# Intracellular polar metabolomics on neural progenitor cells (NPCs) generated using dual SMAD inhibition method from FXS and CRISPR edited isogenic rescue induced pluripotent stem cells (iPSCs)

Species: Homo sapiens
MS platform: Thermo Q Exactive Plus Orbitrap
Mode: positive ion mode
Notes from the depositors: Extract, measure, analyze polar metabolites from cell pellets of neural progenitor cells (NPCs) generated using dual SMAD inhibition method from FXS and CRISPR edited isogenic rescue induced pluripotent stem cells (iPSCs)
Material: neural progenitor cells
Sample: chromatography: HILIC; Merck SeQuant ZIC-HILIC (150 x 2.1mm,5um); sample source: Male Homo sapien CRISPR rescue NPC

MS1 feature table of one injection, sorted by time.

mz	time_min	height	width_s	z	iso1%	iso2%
548.327	2.47	2.3e5	39	-	-	-
592.353	2.47	1.8e5	33	-	-	-
481.204	2.47	1.7e5	50	-	-	-
302.305	2.47	1.7e5	10	-	-	-
616.833	2.47	1.7e5	11	-	-	-
715.351	2.47	1.5e5	11	-	-	-
161.165	2.50	1.7e5	75	-	-	-
783.569	2.50	1.3e5	16	-	-	-
372.222	2.52	6.6e5	59	1	18	-
159.113	2.52	5.2e5	21	-	-	-
247.166	2.52	4.3e5	27	-	-	-
393.151	2.52	2.3e5	66	-	-	-
217.999	2.52	2.1e5	11	-	-	-
219.996	2.52	1.5e5	10	-	-	-
417.252	2.52	1.1e5	37	-	-	-
370.207	2.52	1.0e5	72	-	-	-
756.551	2.52	9.5e4	14	-	-	-
204.138	2.54	1.4e5	23	-	-	-
808.581	2.54	1.0e5	24	-	-	-
798.539	2.54	9.5e4	23	-	-	-
192.138	2.57	2.6e5	27	-	-	-
186.112	2.57	1.7e5	33	-	-	-
136.021	2.57	1.2e5	103	-	-	-
222.116	2.57	1.0e5	72	-	-	-
444.243	2.57	8.5e4	11	-	-	-
356.191	2.57	8.1e4	13	-	-	-
437.178	2.59	2.0e5	66	-	-	-
119.086	2.59	7.6e4	19	-	-	-
181.026	2.61	3.7e5	10	-	-	-
186.058	2.61	3.4e5	30	-	-	-
377.178	2.61	8.7e4	14	-	-	-
541.262	2.64	3.0e5	92	-	-	-
333.152	2.64	1.6e5	53	-	-	-
407.167	2.64	1.2e5	75	-	-	-
133.076	2.64	7.4e4	16	-	-	-
267.144	2.66	2.0e5	66	-	-	-
204.069	2.66	1.3e5	37	-	-	-
495.220	2.66	8.9e4	42	-	-	-
400.217	2.66	8.8e4	60	-	-	-
122.077	2.66	7.7e4	102	-	-	-
345.231	2.69	2.1e5	85	-	-	-
170.096	2.69	8.3e4	79	-	-	-
402.233	2.71	3.2e5	63	-	-	-
281.116	2.71	2.5e5	39	-	-	-
498.239	2.71	1.0e5	60	-	-	-
122.086	2.71	7.9e4	49	-	-	-
138.091	2.76	1.6e5	20	-	-	-
332.331	2.76	1.3e5	36	-	-	-
140.070	2.76	9.7e4	32	-	-	-
161.096	2.76	6.2e4	9	-	-	-
546.487	2.78	1.0e5	116	-	-	-
151.096	2.81	6.2e5	19	-	-	-
453.209	2.81	5.0e5	87	1	23	-
123.085	2.81	4.2e5	181	-	-	-
423.162	2.81	1.5e5	76	-	-	-
178.114	2.81	1.3e5	26	-	-	-
437.235	2.83	1.0e5	55	-	-	-
451.193	2.83	9.5e4	75	-	-	-
428.249	2.83	8.1e4	45	-	-	-
152.082	2.83	6.6e4	16	-	-	-
141.138	2.83	6.5e4	7	-	-	-
215.103	2.83	6.1e4	14	-	-	-
812.616	2.83	5.9e4	7	-	-	-
306.160	2.85	7.7e4	30	-	-	-
116.144	2.85	7.6e4	50	-	-	-
383.217	2.85	7.2e4	12	-	-	-
783.569	2.85	6.4e4	9	-	-	-
298.097	2.88	1.6e5	20	-	-	-
206.139	2.88	1.6e5	14	-	-	-
148.116	2.88	6.5e4	19	-	-	-
72.045	2.88	6.0e4	36	-	-	-
586.291	2.88	5.8e4	13	-	-	-
403.236	2.90	5.3e4	7	-	-	-
511.215	2.93	8.7e4	80	-	-	-
163.086	2.93	5.9e4	17	-	-	-
298.186	2.95	3.4e5	83	-	-	-
393.209	2.95	1.7e5	52	-	-	-
311.170	2.95	1.4e5	32	-	-	-
609.388	2.95	6.7e4	17	-	-	-
430.228	2.95	5.5e4	10	-	-	-
178.115	2.97	1.5e5	23	-	-	-
175.097	2.97	1.4e5	78	-	-	-
303.141	2.97	1.3e5	59	-	-	-
235.111	2.97	1.2e5	53	-	-	-
171.185	2.97	1.1e5	33	-	-	-
409.183	3.00	6.3e5	79	1	21	-
371.227	3.00	1.3e5	65	-	-	-
341.180	3.00	1.0e5	29	-	-	-
363.162	3.00	9.3e4	73	-	-	-
185.128	3.00	6.1e4	13	-	-	-
210.112	3.00	6.1e4	26	-	-	-
255.243	3.00	6.0e4	10	-	-	-
305.157	3.02	5.0e5	88	-	-	-
327.201	3.02	3.7e5	80	-	-	-
358.207	3.02	3.6e5	67	-	-	-
158.154	3.02	2.2e5	145	-	-	-
192.069	3.02	1.7e5	27	-	-	-
254.159	3.02	1.6e5	105	-	-	-
98.060	3.02	1.2e5	60	-	-	-
467.188	3.02	1.2e5	99	-	-	-
326.180	3.02	9.8e4	68	-	-	-
304.299	3.02	7.7e4	14	-	-	-
213.160	3.02	7.3e4	12	-	-	-
497.235	3.05	3.8e5	76	-	-	-
237.036	3.05	1.5e5	26	-	-	-
208.154	3.05	7.0e4	13	-	-	-
548.540	3.05	4.9e4	12	-	-	-
219.122	3.07	1.1e5	112	-	-	-
235.080	3.07	6.0e4	11	-	-	-
312.165	3.09	6.8e4	36	-	-	-
142.105	3.09	5.5e4	23	-	-	-
202.053	3.12	1.1e5	26	-	-	-
347.167	3.12	6.5e4	24	-	-	-
279.102	3.12	6.3e4	19	-	-	-
550.628	3.12	5.5e4	14	-	-	-
196.108	3.12	4.7e4	13	-	-	-
328.196	3.14	4.9e5	69	-	-	-
305.099	3.14	2.2e5	76	-	-	-
389.257	3.14	2.0e5	69	-	-	-
289.125	3.14	1.9e5	59	-	-	-
150.128	3.14	1.5e5	40	-	-	-
366.160	3.14	1.4e5	60	-	-	-
140.070	3.14	1.0e5	26	-	-	-
118.090	3.14	7.7e4	13	-	-	-
127.050	3.14	6.1e4	12	-	-	-
214.099	3.14	6.1e4	26	-	-	-
355.063	3.17	2.3e5	14	-	-	-
349.125	3.17	2.1e5	80	-	-	-
186.222	3.17	7.5e4	20	-	-	-
197.092	3.17	7.3e4	33	-	-	-
178.098	3.17	6.8e4	9	-	-	-
282.154	3.17	6.6e4	47	-	-	-
143.040	3.17	5.0e4	13	-	-	-
223.165	3.17	5.0e4	10	-	-	-
144.927	3.19	7.4e4	13	-	-	-
127.039	3.19	7.0e4	60	-	-	-
283.122	3.19	6.0e4	23	-	-	-
256.175	3.21	1.6e5	102	-	-	-
124.052	3.21	9.4e4	30	-	-	-
296.170	3.21	8.1e4	30	-	-	-
106.053	3.21	7.1e4	99	-	-	-
176.118	3.21	6.9e4	30	-	-	-
163.112	3.21	6.7e4	17	-	-	-
167.101	3.21	5.7e4	14	-	-	-
208.064	3.21	5.3e4	7	-	-	-
128.090	3.21	4.8e4	10	-	-	-
167.093	3.26	5.2e5	19	-	-	-
178.133	3.26	2.6e5	52	-	-	-
170.092	3.26	2.3e5	19	-	-	-
94.065	3.26	1.7e5	13	-	-	-
363.141	3.26	1.7e5	72	-	-	-
196.133	3.26	1.4e5	47	-	-	-
124.039	3.26	1.3e5	138	-	-	-
112.076	3.26	8.9e4	76	-	-	-
335.130	3.26	8.7e4	76	-	-	-
377.178	3.26	8.5e4	27	-	-	-
119.085	3.26	8.3e4	27	-	-	-
209.095	3.26	8.2e4	23	-	-	-
182.084	3.26	7.6e4	30	-	-	-
177.095	3.26	7.1e4	47	-	-	-
178.138	3.26	6.6e4	16	-	-	-
147.055	3.26	6.6e4	17	-	-	-
314.180	3.29	2.4e5	73	-	-	-
275.089	3.29	1.3e5	83	-	-	-
160.076	3.29	1.2e5	60	-	-	-
255.155	3.29	8.7e4	19	-	-	-
261.073	3.29	8.1e4	86	-	-	-
182.048	3.29	6.2e4	9	-	-	-
111.044	3.29	5.8e4	32	-	-	-
177.102	3.29	5.5e4	23	-	-	-
184.097	3.29	5.3e4	10	-	-	-
801.387	3.29	5.3e4	13	-	-	-
342.336	3.29	5.1e4	9	-	-	-
250.093	3.31	3.6e5	29	-	-	-
119.049	3.31	2.8e5	47	-	-	-
172.097	3.31	1.9e5	30	-	-	-
356.191	3.31	9.8e4	55	-	-	-
250.987	3.31	8.5e4	60	-	-	-
118.090	3.31	8.2e4	24	-	-	-
126.091	3.31	7.6e4	24	-	-	-
257.149	3.31	7.0e4	30	-	-	-
169.133	3.31	6.4e4	10	-	-	-
120.091	3.31	6.0e4	10	-	-	-
138.091	3.31	5.2e4	14	-	-	-
144.065	3.33	3.3e5	40	-	-	-
178.114	3.33	2.9e5	11	-	-	-
335.110	3.33	2.2e5	73	-	-	-
319.115	3.33	2.1e5	56	-	-	-
240.152	3.33	1.9e5	83	-	-	-
297.154	3.33	1.8e5	60	-	-	-
179.119	3.33	1.6e5	24	-	-	-
278.108	3.33	8.8e4	62	-	-	-
213.159	3.33	8.3e4	26	-	-	-
242.284	3.33	7.3e4	78	-	-	-
430.228	3.33	5.9e4	13	-	-	-
170.117	3.33	5.9e4	17	-	-	-
694.922	3.33	5.4e4	9	-	-	-
178.199	3.33	4.6e4	17	-	-	-
284.170	3.36	3.7e5	85	-	-	-
85.011	3.36	9.0e4	11	-	-	-
182.165	3.36	8.7e4	82	-	-	-
189.113	3.36	7.1e4	24	-	-	-
521.336	3.36	5.9e4	13	-	-	-
333.168	3.36	5.1e4	11	-	-	-
130.050	3.36	5.1e4	9	-	-	-
176.037	3.38	1.5e5	43	-	-	-
177.112	3.38	9.1e4	91	-	-	-
209.092	3.38	6.5e4	13	-	-	-
118.083	3.38	6.5e4	26	-	-	-
164.082	3.38	6.5e4	23	-	-	-
261.130	3.40	6.1e5	91	1	12	-
349.183	3.40	2.3e5	76	-	-	-
319.136	3.40	1.4e5	91	-	-	-
270.154	3.40	1.1e5	76	-	-	-
255.243	3.40	8.2e4	13	-	-	-
179.092	3.40	8.2e4	45	-	-	-
161.092	3.40	7.9e4	14	-	-	-
428.249	3.40	7.3e4	10	-	-	-
120.081	3.40	6.8e4	24	-	-	-
194.129	3.40	6.8e4	24	-	-	-
215.139	3.40	6.3e4	13	-	-	-
122.086	3.40	6.2e4	11	-	-	-
73.085	3.40	5.1e4	11	-	-	-
103.087	3.40	5.1e4	23	-	-	-
130.086	3.43	3.5e5	63	-	-	-
177.139	3.43	8.7e4	68	-	-	-
210.112	3.43	7.7e4	63	-	-	-
193.108	3.43	6.7e4	19	-	-	-
144.927	3.43	6.2e4	7	-	-	-
191.092	3.43	5.9e4	30	-	-	-
127.087	3.45	6.0e5	67	-	-	-
253.128	3.45	3.0e5	62	-	-	-
218.102	3.45	2.5e5	191	-	-	-
259.115	3.45	1.2e5	68	-	-	-
223.107	3.45	9.6e4	20	-	-	-
245.099	3.45	8.9e4	72	-	-	-
203.139	3.45	8.1e4	59	-	-	-
200.092	3.45	7.4e4	22	-	-	-
279.102	3.45	6.7e4	36	-	-	-
245.149	3.45	6.6e4	30	-	-	-
207.123	3.45	6.5e4	22	-	-	-
139.098	3.45	6.0e4	14	-	-	-
178.129	3.48	2.0e5	42	-	-	-
204.123	3.48	9.2e4	27	-	-	-
384.222	3.48	8.9e4	83	-	-	-
235.118	3.48	7.8e4	62	-	-	-
386.201	3.48	7.3e4	45	-	-	-
179.119	3.50	1.5e5	13	-	-	-
706.537	3.50	5.9e4	17	-	-	-
205.064	3.52	9.5e4	24	-	-	-
156.077	3.52	5.5e4	10	-	-	-
672.909	3.52	5.4e4	7	-	-	-
196.126	3.55	9.1e4	93	-	-	-
118.090	3.55	9.1e4	50	-	-	-
249.144	3.55	6.8e4	19	-	-	-
304.186	3.55	6.2e4	20	-	-	-
207.017	3.57	1.0e5	106	-	-	-
122.086	3.57	6.4e4	11	-	-	-
221.095	3.57	5.6e4	16	-	-	-
210.079	3.57	5.2e4	10	-	-	-
233.078	3.62	2.7e5	86	-	-	-
121.040	3.62	2.2e5	20	-	-	-
139.050	3.62	2.2e5	72	-	-	-
379.136	3.62	2.0e5	88	-	-	-
275.110	3.62	1.5e5	69	-	-	-
170.072	3.62	1.4e5	19	-	-	-
177.102	3.62	8.2e4	20	-	-	-
89.071	3.62	8.0e4	99	-	-	-
182.048	3.62	7.0e4	22	-	-	-
209.096	3.62	6.6e4	10	-	-	-
126.077	3.62	6.5e4	29	-	-	-
207.123	3.62	6.4e4	13	-	-	-
217.104	3.64	3.4e5	95	-	-	-
105.045	3.64	1.3e5	173	-	-	-
215.139	3.64	7.4e4	10	-	-	-
738.447	3.64	5.9e4	10	-	-	-
223.165	3.64	5.5e4	17	-	-	-
99.056	3.67	1.7e5	186	-	-	-
170.065	3.67	1.4e5	55	-	-	-
263.081	3.67	9.3e4	112	-	-	-
146.165	3.67	7.9e4	13	-	-	-
202.108	3.67	6.8e4	56	-	-	-
170.093	3.67	6.5e4	6	-	-	-
157.170	3.69	5.5e5	32	1	13	-
87.044	3.69	1.4e5	131	-	-	-
244.154	3.69	1.1e5	27	-	-	-
119.060	3.69	7.4e4	56	-	-	-
177.066	3.69	7.1e4	37	-	-	-
102.128	3.72	5.2e5	138	-	-	-
124.076	3.72	3.7e5	19	-	-	-
128.953	3.72	2.2e5	91	-	-	-
171.078	3.72	2.0e5	14	-	-	-
193.097	3.72	1.5e5	24	-	-	-
179.119	3.72	1.4e5	10	-	-	-
162.076	3.72	1.0e5	32	-	-	-
312.165	3.72	7.0e4	42	-	-	-
156.077	3.72	7.0e4	10	-	-	-
163.112	3.72	6.8e4	35	-	-	-
240.113	3.72	6.6e4	19	-	-	-
284.331	3.72	5.7e4	16	-	-	-
630.617	3.72	5.6e4	11	-	-	-
175.086	3.72	5.6e4	26	-	-	-
273.070	3.74	2.6e5	20	-	-	-
235.080	3.74	7.1e4	33	-	-	-
400.244	3.74	6.1e4	29	-	-	-
120.081	3.74	4.4e4	13	-	-	-
146.027	3.76	3.7e5	24	-	-	-
170.089	3.76	3.2e5	14	-	-	-
291.084	3.76	2.3e5	118	-	-	-
169.133	3.76	8.0e4	39	-	-	-
144.927	3.76	7.5e4	40	-	-	-
130.050	3.76	6.1e4	36	-	-	-
168.076	3.76	5.3e4	10	-	-	-
248.077	3.79	7.0e4	39	-	-	-
272.078	3.81	5.0e5	20	-	-	-
100.051	3.81	6.0e4	20	-	-	-
182.081	3.81	5.9e4	14	-	-	-
326.207	3.84	2.1e5	49	-	-	-
227.084	3.84	7.5e4	20	-	-	-
140.107	3.84	5.0e4	19	-	-	-
91.055	3.86	4.4e5	6	-	-	-
127.058	3.86	1.4e5	128	-	-	-
222.112	3.86	9.1e4	86	-	-	-
296.170	3.86	9.1e4	16	-	-	-
223.107	3.86	8.4e4	37	-	-	-
73.085	3.86	7.4e4	40	-	-	-
174.112	3.86	7.0e4	19	-	-	-
236.035	3.88	1.4e5	55	-	-	-
229.154	3.88	1.1e5	47	-	-	-
122.060	3.88	8.0e4	47	-	-	-
151.061	3.91	1.7e5	29	-	-	-
232.145	3.91	1.1e5	17	-	-	-
178.129	3.91	1.1e5	16	-	-	-
119.086	3.91	1.0e5	97	-	-	-
209.092	3.91	8.5e4	39	-	-	-
173.081	3.91	8.2e4	17	-	-	-
122.086	3.91	6.7e4	17	-	-	-
225.123	3.91	6.1e4	16	-	-	-
75.056	3.91	5.6e4	13	-	-	-
233.151	3.93	1.1e5	22	-	-	-
96.064	3.93	5.6e4	12	-	-	-
189.123	3.96	1.7e5	75	-	-	-
340.197	3.96	1.2e5	36	-	-	-
694.420	3.96	1.0e5	9	-	-	-
454.212	3.96	9.9e4	19	-	-	-
186.076	3.96	7.9e4	36	-	-	-
498.239	3.96	6.8e4	30	-	-	-
261.121	3.96	6.4e4	17	-	-	-
135.055	3.96	5.4e4	22	-	-	-
85.029	3.98	1.6e5	24	-	-	-
269.160	3.98	1.1e5	17	-	-	-
232.142	4.00	1.5e5	19	-	-	-
200.184	4.00	1.1e5	176	-	-	-
118.123	4.00	9.3e4	106	-	-	-
156.077	4.00	6.2e4	10	-	-	-
212.139	4.00	5.3e4	9	-	-	-
284.331	4.00	5.0e4	14	-	-	-
716.433	4.03	9.2e4	14	-	-	-
170.096	4.03	7.8e4	30	-	-	-
82.066	4.03	7.4e4	16	-	-	-
255.155	4.03	7.3e4	49	-	-	-
160.076	4.03	4.7e4	9	-	-	-
144.102	4.05	3.8e5	29	-	-	-
91.055	4.05	3.5e5	7	-	-	-
209.102	4.05	2.0e5	83	-	-	-
199.108	4.05	1.6e5	165	-	-	-
227.102	4.05	7.7e4	26	-	-	-
257.149	4.05	7.2e4	23	-	-	-
164.118	4.05	6.2e4	23	-	-	-
255.243	4.05	5.7e4	20	-	-	-
145.985	4.05	5.0e4	16	-	-	-
210.133	4.05	4.7e4	10	-	-	-
185.092	4.08	1.9e5	159	-	-	-
153.066	4.08	1.8e5	176	-	-	-
108.045	4.08	9.2e4	85	-	-	-
176.118	4.08	9.0e4	10	-	-	-
236.091	4.08	8.0e4	17	-	-	-
550.628	4.08	7.5e4	32	-	-	-
147.055	4.08	7.4e4	16	-	-	-
221.092	4.08	6.4e4	19	-	-	-
437.178	4.08	5.1e4	13	-	-	-
150.077	4.10	2.8e5	70	-	-	-
178.133	4.10	1.2e5	16	-	-	-
118.083	4.10	1.0e5	20	-	-	-
127.039	4.10	6.2e4	19	-	-	-
179.119	4.10	6.1e4	13	-	-	-
196.108	4.10	5.8e4	19	-	-	-
172.042	4.12	1.2e5	37	-	-	-
355.367	4.12	8.4e4	16	-	-	-
278.108	4.12	7.0e4	23	-	-	-
167.101	4.12	6.3e4	46	-	-	-
248.077	4.12	6.0e4	16	-	-	-
156.065	4.12	5.6e4	22	-	-	-
232.118	4.12	4.3e4	9	-	-	-
131.082	4.15	9.4e4	115	-	-	-
208.108	4.15	7.3e4	53	-	-	-
251.054	4.15	6.6e4	13	-	-	-
195.088	4.15	5.8e4	33	-	-	-
206.117	4.17	8.8e4	77	-	-	-
127.050	4.17	7.6e4	30	-	-	-
